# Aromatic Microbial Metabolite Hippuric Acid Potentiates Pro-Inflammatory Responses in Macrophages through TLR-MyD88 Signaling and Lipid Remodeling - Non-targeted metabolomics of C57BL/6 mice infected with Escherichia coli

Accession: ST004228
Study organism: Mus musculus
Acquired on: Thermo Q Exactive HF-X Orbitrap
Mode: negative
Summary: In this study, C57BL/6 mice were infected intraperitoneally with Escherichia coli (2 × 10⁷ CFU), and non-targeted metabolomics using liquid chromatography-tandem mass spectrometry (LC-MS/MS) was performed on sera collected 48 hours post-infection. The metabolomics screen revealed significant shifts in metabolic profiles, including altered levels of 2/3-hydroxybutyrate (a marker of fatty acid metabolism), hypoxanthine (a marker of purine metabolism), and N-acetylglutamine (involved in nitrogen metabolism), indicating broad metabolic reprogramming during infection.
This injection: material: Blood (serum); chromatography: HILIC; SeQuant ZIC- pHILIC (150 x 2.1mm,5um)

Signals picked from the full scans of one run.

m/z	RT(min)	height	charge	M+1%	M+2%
343.9948	8.91	3.5e5	-	-	-
196.9026	8.91	2.5e5	-	-	-
114.9340	8.91	1.9e5	-	-	-
350.8605	8.93	8.3e5	-	-	-
358.8803	8.93	3.0e5	-	-	-
117.9286	8.95	4.7e5	-	-	-
192.9113	8.97	5.7e5	-	-	-
196.9385	8.97	1.7e5	-	-	-
156.9460	8.99	4.1e5	-	-	-
158.9519	9.01	2.1e6	-	-	-
298.9135	9.01	2.7e5	-	-	-
84.0091	9.02	2.0e6	-	-	-
330.9113	9.02	1.4e5	-	-	-
94.9904	9.02	9.7e4	-	-	-
143.1076	9.04	4.5e6	-	-	-
276.9315	9.04	4.9e5	-	-	-
337.8981	9.04	4.7e5	-	-	-
161.0454	9.04	3.8e5	-	-	-
270.8888	9.04	1.6e5	-	-	-
156.9549	9.04	1.3e5	-	-	-
275.9352	9.04	1.3e5	-	-	-
277.9311	9.04	1.0e5	-	-	-
274.8803	9.06	2.4e5	-	-	-
518.8498	9.06	1.4e5	1	52	36
220.9362	9.06	1.1e5	-	-	-
122.9675	9.06	9.6e4	-	-	-
171.1390	9.08	1.6e6	-	-	-
273.8831	9.08	6.1e5	-	-	-
134.0489	9.08	3.7e5	-	-	-
440.8722	9.08	1.4e5	1	39	-
115.0763	9.10	4.9e6	-	-	-
272.8833	9.10	3.2e6	-	-	-
107.0664	9.10	1.6e6	-	-	-
89.0244	9.10	1.0e6	-	-	-
93.0013	9.10	7.9e5	-	-	-
147.0298	9.10	4.9e5	-	-	-
199.0376	9.10	3.5e5	-	-	-
196.9046	9.10	1.4e5	-	-	-
380.9053	9.10	1.2e5	-	-	-
263.0091	9.12	3.6e6	1	5	1
95.9801	9.12	9.8e5	-	-	-
131.0008	9.12	3.8e5	-	-	-
284.9910	9.12	3.2e5	-	-	-
428.8377	9.12	2.2e5	1	40	-
244.9985	9.12	1.5e5	-	-	-
444.9601	9.12	1.2e5	-	-	-
93.0345	9.14	5.3e6	-	-	-
101.0607	9.14	4.9e6	-	-	-
115.0763	9.16	5.0e6	-	-	-
121.0294	9.16	4.2e6	-	-	-
174.0415	9.16	1.2e6	-	-	-
147.0298	9.16	4.3e5	-	-	-
154.0637	9.16	3.2e5	-	-	-
214.0341	9.16	1.6e5	-	-	-
363.1476	9.16	1.4e5	-	-	-
251.9849	9.16	1.3e5	-	-	-
407.9736	9.16	1.1e5	-	-	-
361.0465	9.16	1.0e5	-	-	-
143.1076	9.18	5.1e6	-	-	-
157.1233	9.18	5.0e6	-	-	-
158.9519	9.18	4.8e6	-	-	-
73.0294	9.18	2.5e6	-	-	-
107.0664	9.18	2.4e6	-	-	-
134.0490	9.18	1.9e6	-	-	-
326.0249	9.18	1.6e6	1	11	5
151.0563	9.18	1.5e6	-	-	-
404.0023	9.18	7.3e5	1	13	9
327.1085	9.18	3.9e5	-	-	-
334.0107	9.18	1.3e5	-	-	-
129.0920	9.19	2.6e6	-	-	-
351.8603	9.19	2.2e5	-	-	-
84.0090	9.21	2.2e6	-	-	-
78.9590	9.21	1.0e6	-	-	-
234.0417	9.23	3.2e5	-	-	-
256.0237	9.23	1.7e5	-	-	-
140.9413	9.25	5.2e5	-	-	-
255.9394	9.25	1.3e5	-	-	-
78.9590	9.27	3.7e6	-	-	-
180.8999	9.27	2.7e6	-	-	-
171.1390	9.27	1.8e6	-	-	-
204.9127	9.27	1.6e6	-	-	-
158.9558	9.27	1.0e5	-	-	-
143.1076	9.29	5.2e6	-	-	-
115.0763	9.29	5.1e6	-	-	-
157.1233	9.29	5.0e6	-	-	-
219.1754	9.29	4.4e6	-	-	-
340.9029	9.29	1.3e6	1	15	-
184.9385	9.29	8.3e5	-	-	-
262.9257	9.29	6.6e5	-	-	-
339.9066	9.29	3.5e5	-	-	-
322.8924	9.29	2.8e5	-	-	-
261.9293	9.29	1.7e5	-	-	-
198.9444	9.29	1.5e5	-	-	-
93.0345	9.31	5.2e6	-	-	-
75.0087	9.31	8.1e5	-	-	-
292.0626	9.31	5.6e5	1	10	-
202.9589	9.31	1.8e5	-	-	-
177.0920	9.31	1.5e5	-	-	-
180.9339	9.31	1.4e5	-	-	-
396.8887	9.31	1.3e5	-	-	-
178.9515	9.31	1.3e5	-	-	-
158.9476	9.31	1.2e5	-	-	-
420.8779	9.31	9.5e4	-	-	-
84.0090	9.33	2.2e6	-	-	-
348.8899	9.33	2.8e5	-	-	-
194.8791	9.33	2.8e5	-	-	-
266.9206	9.33	2.7e5	-	-	-
240.8667	9.33	2.1e5	-	-	-
288.9028	9.33	1.9e5	-	-	-
164.9607	9.33	1.6e5	-	-	-
426.8563	9.33	1.4e5	-	-	-
504.8441	9.33	1.2e5	-	-	-
340.8933	9.33	1.0e5	-	-	-
282.8902	9.35	5.2e6	-	-	-
180.8999	9.35	5.1e6	-	-	-
204.9128	9.35	4.5e6	-	-	-
286.8948	9.35	2.9e6	-	-	-
244.9386	9.35	1.3e6	-	-	-
258.8772	9.35	1.1e6	-	-	-
240.9340	9.35	8.3e5	-	-	-
326.8971	9.35	7.7e5	1	12	-
300.9007	9.35	6.9e5	-	-	-
181.9000	9.35	5.5e5	1	8	-
318.9112	9.35	4.5e5	1	14	-
346.8616	9.35	3.5e5	-	-	-
284.8869	9.35	3.2e5	-	-	-
248.9198	9.35	2.6e5	-	-	-
342.8569	9.35	2.4e5	-	-	-
364.8721	9.35	2.4e5	-	-	-
82.9789	9.35	2.2e5	-	-	-
102.9565	9.35	2.2e5	-	-	-
205.9123	9.35	2.1e5	1	23	-
178.9054	9.35	1.9e5	-	-	-
304.9053	9.35	1.9e5	-	-	-
378.8782	9.35	1.9e5	-	-	-
350.8661	9.35	1.8e5	-	-	-
259.8771	9.35	1.8e5	-	-	-
244.9050	9.35	1.8e5	-	-	-
342.9003	9.35	1.6e5	-	-	-
238.9184	9.35	1.6e5	-	-	-
348.8792	9.35	1.5e5	-	-	-
420.8344	9.35	1.4e5	-	-	-
322.8826	9.35	1.4e5	-	-	-
326.8876	9.35	1.3e5	-	-	-
287.8943	9.35	1.2e5	-	-	-
206.9096	9.35	1.2e5	-	-	-
419.8800	9.35	1.1e5	-	-	-
390.8686	9.35	9.9e4	-	-	-
120.9671	9.35	9.9e4	-	-	-
130.0872	9.35	9.4e4	-	-	-
184.9385	9.36	1.4e6	-	-	-
360.8676	9.36	8.2e5	1	16	11
223.9230	9.36	7.6e5	-	-	-
140.9414	9.36	6.7e5	-	-	-
283.8897	9.36	4.9e5	1	15	-
262.9159	9.36	3.7e5	-	-	-
336.8548	9.36	2.0e5	1	23	-
325.9007	9.36	2.0e5	-	-	-
308.8769	9.36	1.8e5	-	-	-
182.8982	9.36	1.1e5	-	-	-
266.9081	9.36	1.1e5	-	-	-
383.8382	9.36	1.1e5	-	-	-
268.8844	9.36	1.0e5	-	-	-
438.8451	9.36	9.5e4	-	-	-
396.0263	9.36	9.5e4	-	-	-
147.0298	9.38	6.4e5	-	-	-
404.8745	9.38	1.8e5	-	-	-
206.9205	9.38	1.1e5	-	-	-
278.9205	9.38	9.9e4	-	-	-
159.9515	9.40	7.7e5	-	-	-
160.9488	9.40	5.6e5	-	-	-
418.8803	9.40	5.0e5	-	-	-
400.8697	9.40	2.9e5	1	27	-
160.9561	9.40	2.1e5	-	-	-
496.8577	9.40	1.7e5	-	-	-
417.8842	9.40	1.1e5	-	-	-
366.8797	9.40	1.1e5	-	-	-
321.8959	9.40	9.5e4	-	-	-
156.9460	9.42	4.0e5	-	-	-
470.8614	9.42	1.6e5	-	-	-
258.9112	9.42	1.5e5	-	-	-
478.8472	9.42	1.2e5	-	-	-
238.9261	9.44	8.4e5	-	-	-
392.8842	9.44	8.0e5	1	23	14
374.8734	9.44	7.1e5	1	17	13
218.9187	9.44	4.9e5	-	-	-
315.9061	9.44	4.3e5	-	-	-
298.8932	9.44	2.8e5	-	-	-
488.8721	9.44	2.5e5	1	34	19
422.8518	9.44	1.3e5	-	-	-
319.1064	9.44	1.2e5	-	-	-
332.9173	9.46	3.9e6	1	13	7
296.8960	9.46	3.4e6	-	-	-
314.9067	9.46	3.2e6	-	-	-
254.9399	9.46	1.7e6	-	-	-
171.1390	9.46	1.6e6	-	-	-
237.9289	9.46	1.4e6	1	22	-
410.8946	9.46	1.3e6	1	19	13
75.0087	9.46	7.0e5	-	-	-
297.8955	9.46	5.1e5	1	14	-
